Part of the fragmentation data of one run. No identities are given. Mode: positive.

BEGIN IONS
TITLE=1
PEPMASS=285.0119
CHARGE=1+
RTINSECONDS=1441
269.0437 59
268.0691 6
267.0840 100
266.2307 8
253.3067 6
249.2975 6
243.0872 19
240.2768 7
239.2852 8
229.1414 8
225.2107 22
211.2664 6
199.1857 4
192.9639 25
END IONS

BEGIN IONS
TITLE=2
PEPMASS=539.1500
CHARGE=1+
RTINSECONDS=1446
521.9277 100
520.3914 19
506.1709 21
494.4303 11
493.4646 20
479.3015 5
284.0275 6
283.0495 7
282.0756 4
184.0731 13
END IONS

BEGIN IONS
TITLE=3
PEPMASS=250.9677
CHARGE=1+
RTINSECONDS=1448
234.1160 5
233.1547 100
231.1588 4
209.9020 16
209.0636 25
207.1577 10
205.2578 13
194.8164 15
193.1650 11
191.1784 10
189.1591 6
187.1302 5
175.1342 29
163.1456 6
155.1304 4
153.0431 8
142.9013 4
141.0746 6
117.1045 12
107.9552 5
99.0752 4
END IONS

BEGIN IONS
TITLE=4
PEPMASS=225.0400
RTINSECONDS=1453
208.9570 100
208.0408 4
207.0604 46
189.0592 9
182.9818 19
179.1080 13
165.0744 5
END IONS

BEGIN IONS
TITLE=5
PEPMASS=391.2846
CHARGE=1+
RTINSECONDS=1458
373.3938 16
279.1139 94
261.0468 20
166.9720 20
148.9630 100
113.0574 32
END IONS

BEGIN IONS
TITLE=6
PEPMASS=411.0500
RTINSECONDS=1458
217.0181 100
END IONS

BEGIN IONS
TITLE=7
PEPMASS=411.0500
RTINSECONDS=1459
393.2654 7
217.0006 100
END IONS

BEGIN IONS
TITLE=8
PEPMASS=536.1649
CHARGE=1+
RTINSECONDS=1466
415.0370 42
359.0287 17
344.9765 26
341.0182 10
326.9656 8
299.0620 100
281.0514 89
239.0948 7
225.0430 5
223.0634 12
221.0845 15
167.0555 12
149.0450 61
147.0657 6
END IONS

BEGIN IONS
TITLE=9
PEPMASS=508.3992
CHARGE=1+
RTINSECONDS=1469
490.3994 9
463.2543 33
445.3149 100
307.1567 38
END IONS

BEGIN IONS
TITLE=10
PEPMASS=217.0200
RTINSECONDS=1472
200.0908 16
199.0645 84
189.1797 6
185.1361 14
175.9329 100
175.0379 13
173.2175 31
168.9055 5
161.0938 10
157.8763 5
157.0690 59
155.0739 33
147.1252 4
113.9941 4
111.0805 9
107.0563 5
END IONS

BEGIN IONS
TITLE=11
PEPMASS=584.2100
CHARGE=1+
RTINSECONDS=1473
521.1550 22
373.0757 100
372.0745 27
371.0784 34
357.1313 5
END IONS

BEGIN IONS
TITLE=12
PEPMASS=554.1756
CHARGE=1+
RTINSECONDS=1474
537.4648 66
536.3789 63
535.4843 19
519.5333 13
510.3438 7
509.2718 100
498.3362 7
496.4016 11
495.7056 7
494.4329 6
492.5648 5
491.3642 69
473.5409 20
472.5109 4
461.1863 6
449.4477 5
445.4083 7
436.2957 5
435.2721 6
433.1305 5
431.3091 9
424.3855 9
419.3458 5
413.3037 5
412.3857 8
408.2513 5
403.2853 4
399.2313 7
371.1863 9
365.3120 5
345.8059 5
309.3110 6
267.1597 5
171.0557 5
123.0496 4
END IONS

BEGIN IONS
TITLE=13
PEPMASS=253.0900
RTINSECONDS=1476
235.1106 100
225.1052 5
217.1532 20
210.9464 74
207.2473 6
197.0963 11
195.7850 4
194.9913 40
193.0135 15
175.1224 5
168.8878 8
151.1018 8
123.1166 6
111.1395 6
END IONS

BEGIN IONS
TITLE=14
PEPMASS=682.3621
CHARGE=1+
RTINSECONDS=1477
637.3028 9
581.2416 100
525.1787 45
469.1171 7
393.0869 17
353.1864 9
337.0242 9
184.0732 7
100.1124 4
END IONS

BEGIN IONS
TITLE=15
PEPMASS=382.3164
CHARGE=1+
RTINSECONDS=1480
365.1526 11
364.2637 47
337.2134 32
323.3208 6
322.2959 21
175.1386 52
103.0262 100
END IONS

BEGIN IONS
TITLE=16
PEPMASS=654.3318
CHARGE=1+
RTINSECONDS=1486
637.2902 100
636.4153 30
619.3783 5
609.6707 9
609.0300 6
594.1921 7
591.5021 25
573.4409 8
513.3962 10
469.4128 10
390.2190 31
265.1271 19
END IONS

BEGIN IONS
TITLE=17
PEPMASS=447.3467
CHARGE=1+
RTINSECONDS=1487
431.1702 70
430.2924 9
429.3238 29
403.3852 4
402.2791 7
387.1276 12
384.2744 10
343.0217 7
307.1783 32
289.1511 100
288.3073 12
149.1348 5
141.0583 83
85.0807 23
END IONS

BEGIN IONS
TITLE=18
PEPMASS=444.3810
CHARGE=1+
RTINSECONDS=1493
429.3171 8
428.6763 5
427.3481 35
426.3496 38
408.2868 6
403.1842 4
401.2247 4
399.2781 100
398.3963 7
387.1325 4
386.2836 4
385.2674 6
384.3555 14
381.2298 69
370.3210 6
367.2595 7
363.2355 14
353.1855 7
347.2208 5
345.3691 8
341.0559 6
339.1040 10
337.1571 5
327.3318 11
325.2818 7
323.2455 7
321.3073 6
311.3504 6
281.3237 6
265.2534 5
253.0741 4
199.2381 6
123.1333 9
100.0420 9
END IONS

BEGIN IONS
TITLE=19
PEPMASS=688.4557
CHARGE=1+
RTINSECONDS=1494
671.4485 19
670.5169 14
653.5372 6
625.3328 5
547.5623 5
503.4129 8
483.4759 5
433.1375 7
431.0953 7
415.1991 5
184.0144 100
END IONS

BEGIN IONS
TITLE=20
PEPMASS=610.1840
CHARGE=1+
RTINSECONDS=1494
418.9963 15
415.0370 7
400.9843 32
355.0698 91
344.9759 16
326.9663 6
299.0618 43
285.0096 100
281.0511 32
266.9990 17
239.0948 25
225.0429 7
221.0842 63
184.0726 8
167.0554 10
149.0449 41
100.1121 5
END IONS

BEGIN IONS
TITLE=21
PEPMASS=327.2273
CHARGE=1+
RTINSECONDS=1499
309.2218 22
267.2087 10
253.2469 5
250.9176 100
174.9882 11
END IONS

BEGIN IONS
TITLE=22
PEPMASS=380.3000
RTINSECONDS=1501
363.2609 10
362.2701 29
361.4079 4
339.1486 100
338.2903 4
335.3054 21
325.2394 11
324.2012 81
322.1181 5
321.1906 38
306.2836 4
269.1248 10
268.1339 99
212.0949 6
END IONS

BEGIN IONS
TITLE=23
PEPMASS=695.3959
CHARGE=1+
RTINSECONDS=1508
650.3420 5
637.3409 100
581.2784 47
556.2596 5
525.2074 7
388.7325 5
353.1882 25
212.9059 4
198.0596 4
186.9593 5
184.0733 18
110.0196 4
END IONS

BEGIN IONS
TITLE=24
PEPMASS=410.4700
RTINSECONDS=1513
393.3165 13
392.2899 23
365.1870 20
350.2399 4
328.2435 5
217.0016 100
END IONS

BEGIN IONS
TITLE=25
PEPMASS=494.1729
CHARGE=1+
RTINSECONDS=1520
477.2153 22
476.3822 95
475.5037 21
462.4023 11
457.4899 5
450.2896 8
449.3260 100
448.3595 11
445.3239 13
436.4284 17
435.4570 7
434.3278 14
433.3509 6
432.2087 6
431.3492 49
421.3457 7
420.2719 11
419.2245 8
418.4295 4
413.3812 8
409.2768 5
395.4084 6
389.1545 5
381.1434 5
377.4364 5
364.3304 9
337.4026 6
307.1854 13
304.2783 4
290.9864 5
281.3112 5
195.1022 4
141.0832 5
END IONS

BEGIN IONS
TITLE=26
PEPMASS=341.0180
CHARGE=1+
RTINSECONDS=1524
339.2231 8
337.1684 9
325.9975 47
324.9648 100
324.3103 17
323.2105 64
322.1644 31
309.2455 12
305.1520 16
299.2755 54
296.0086 9
295.3080 14
285.1216 39
281.2331 40
267.1863 16
263.1153 10
257.0716 8
255.1752 6
253.2066 10
243.0804 10
241.0436 9
239.1792 12
237.1254 9
229.1136 11
227.0356 6
225.1230 7
211.1971 6
208.9911 9
201.0100 17
186.9770 14
185.0226 5
183.1338 8
173.0317 13
137.1159 9
125.1397 5
122.9516 5
END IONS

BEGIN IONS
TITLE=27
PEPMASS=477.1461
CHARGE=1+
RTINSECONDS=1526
460.4012 53
459.3395 100
458.4486 22
447.2981 8
441.3434 8
435.2607 9
432.2627 24
431.2913 6
419.3512 17
418.2622 18
417.3495 19
415.3395 7
414.2980 17
413.5016 13
403.2864 19
396.3244 8
389.2511 25
370.4207 10
365.1635 6
363.0686 9
361.1366 9
351.3388 6
347.2585 12
341.7790 9
333.2719 8
326.9901 10
301.1968 6
285.1985 7
283.2049 11
271.1204 10
195.1372 6
193.1493 6
169.0135 8
138.1614 6
123.0627 8
109.1204 6
END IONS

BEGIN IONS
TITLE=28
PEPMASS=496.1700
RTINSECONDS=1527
479.4319 16
478.3715 100
451.3870 19
436.3553 5
433.4560 11
425.3358 4
355.3937 9
184.0823 19
END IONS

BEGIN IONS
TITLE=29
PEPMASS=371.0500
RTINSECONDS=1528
355.0806 100
353.1029 18
328.9879 64
311.0226 6
294.9386 8
259.1660 16
194.9521 14
147.0315 4
129.0191 6
END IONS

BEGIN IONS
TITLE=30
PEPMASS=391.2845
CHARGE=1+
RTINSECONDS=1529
373.3744 10
279.0762 100
261.0651 21
166.9753 17
148.9419 92
113.0384 31
END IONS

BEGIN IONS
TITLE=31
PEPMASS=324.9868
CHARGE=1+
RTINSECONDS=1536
308.0186 8
307.1974 100
289.2695 15
283.0933 5
280.1967 8
279.2926 10
267.2014 11
265.2749 7
264.2846 4
261.2629 4
259.2997 4
237.0265 7
212.0275 5
211.0974 5
209.1701 5
197.2273 4
193.0155 6
179.1852 5
153.0374 5
137.0095 6
123.1126 9
END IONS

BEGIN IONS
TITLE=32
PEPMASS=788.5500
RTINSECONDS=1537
770.5321 15
688.4904 10
648.4471 11
603.5621 100
183.9822 7
END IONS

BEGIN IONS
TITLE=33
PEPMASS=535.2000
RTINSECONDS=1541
526.7545 20
518.3546 18
517.3663 100
516.3904 20
499.5573 12
493.1702 5
490.4561 26
489.4730 15
479.2844 7
477.3765 37
476.3526 8
475.3443 28
472.2984 8
461.3452 10
459.4578 10
458.1259 10
454.2228 7
447.1557 8
439.0082 9
431.3910 7
430.1405 5
421.5114 6
419.3069 9
413.3338 5
405.4384 6
341.1216 25
333.2134 9
329.1155 5
319.2048 10
289.2341 6
266.1819 6
255.1481 6
252.9787 7
195.0695 10
187.0093 5
145.1437 6
END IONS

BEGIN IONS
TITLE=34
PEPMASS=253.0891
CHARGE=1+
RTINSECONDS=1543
235.1483 100
225.1870 7
217.1824 16
211.0155 66
207.1923 14
197.1309 5
195.0813 38
193.0719 14
169.0767 4
151.1047 8
123.1204 4
END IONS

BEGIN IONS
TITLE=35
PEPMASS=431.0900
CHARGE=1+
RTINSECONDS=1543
431.0876 9
361.0264 100
360.0294 21
359.0291 19
343.0162 69
342.0189 14
341.0180 14
326.9848 8
312.2979 5
311.2948 23
225.0433 5
210.9501 4
208.9533 8
167.0556 8
151.0418 15
150.0437 6
149.0450 39
98.9844 34
END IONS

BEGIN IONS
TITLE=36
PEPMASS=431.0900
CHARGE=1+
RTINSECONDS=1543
343.0126 100
342.0161 20
341.0146 18
320.9109 11
318.8976 5
311.2897 8
END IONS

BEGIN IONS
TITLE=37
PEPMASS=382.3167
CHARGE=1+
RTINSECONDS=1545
365.2962 11
364.2303 36
347.2144 4
346.2439 8
341.1613 9
337.1527 22
322.2375 6
175.0173 58
103.0232 100
END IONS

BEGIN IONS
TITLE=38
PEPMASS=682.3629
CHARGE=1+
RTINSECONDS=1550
637.3477 100
581.3053 17
581.2285 34
525.1753 8
353.1876 40
184.0732 4
177.1124 4
133.0859 14
END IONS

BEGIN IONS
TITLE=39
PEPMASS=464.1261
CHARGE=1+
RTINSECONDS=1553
447.1278 100
446.3966 71
445.4991 30
429.3549 5
419.2542 55
408.0950 6
404.4022 6
401.2603 12
334.2683 7
171.1537 4
END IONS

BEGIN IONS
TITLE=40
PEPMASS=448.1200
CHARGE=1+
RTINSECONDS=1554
432.0733 100
431.3563 11
430.3334 18
429.4475 5
403.2951 28
388.3109 4
385.2174 6
308.3102 6
294.3420 35
290.1630 10
288.9584 9
141.1043 6
END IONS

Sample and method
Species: Mus musculus
Mass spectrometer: LTQ Orbitrap Velos
Study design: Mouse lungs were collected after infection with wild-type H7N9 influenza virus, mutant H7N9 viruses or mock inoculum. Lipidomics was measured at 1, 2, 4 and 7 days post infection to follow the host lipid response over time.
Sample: method: lipidomics LC-MS/MS positive mode, LTQ Orbitrap Velos; material: lung; time: 1 days
Data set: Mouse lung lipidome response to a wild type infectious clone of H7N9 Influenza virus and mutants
